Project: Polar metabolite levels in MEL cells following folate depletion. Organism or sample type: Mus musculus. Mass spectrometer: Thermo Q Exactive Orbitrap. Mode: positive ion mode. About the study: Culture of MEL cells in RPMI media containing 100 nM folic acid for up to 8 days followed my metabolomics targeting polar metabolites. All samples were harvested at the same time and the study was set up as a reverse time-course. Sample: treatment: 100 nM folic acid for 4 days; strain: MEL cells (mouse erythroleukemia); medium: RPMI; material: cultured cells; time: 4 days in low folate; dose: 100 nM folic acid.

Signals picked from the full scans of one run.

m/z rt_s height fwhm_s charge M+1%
145.050 528 1.2e6 9 - -
283.049 528 8.8e5 12 - -
156.077 530 2.8e7 11 1 6
120.065 530 2.0e7 16 1 5
125.076 530 3.3e6 16 - -
269.094 530 1.6e6 11 2 23
102.055 530 1.6e6 18 - -
444.056 530 1.5e6 12 - -
310.112 530 1.4e6 11 - -
118.079 530 1.4e6 18 - -
448.049 530 1.3e6 11 - -
439.064 530 1.3e6 8 - -
74.060 530 1.2e6 11 - -
110.071 530 1.1e6 14 - -
342.044 530 1.1e6 15 - -
90.055 530 1.0e6 9 - -
707.075 530 1.0e6 14 - -
501.053 530 9.1e5 11 - -
164.085 530 8.2e5 16 - -
440.060 531 4.6e6 8 1 18
380.112 531 1.4e6 15 - -
165.088 532 1.6e7 14 - -
104.107 532 4.9e6 9 1 9
125.000 532 3.5e6 9 - -
184.073 532 2.7e6 18 - -
258.221 532 2.4e6 16 - -
445.162 532 2.2e6 8 - -
258.087 532 2.0e6 15 - -
305.083 532 1.6e6 6 - -
132.076 532 1.4e6 9 - -
550.134 532 1.2e6 11 - -
422.050 532 9.1e5 5 - -
336.087 533 1.1e7 10 1 10
446.159 533 8.1e6 9 1 17
258.110 534 1.7e9 15 1 9
262.102 534 1.7e7 9 2 20
441.162 534 1.1e7 12 1 24
259.107 534 5.1e6 18 - -
118.086 534 4.2e6 18 - -
296.065 534 3.9e6 15 - -
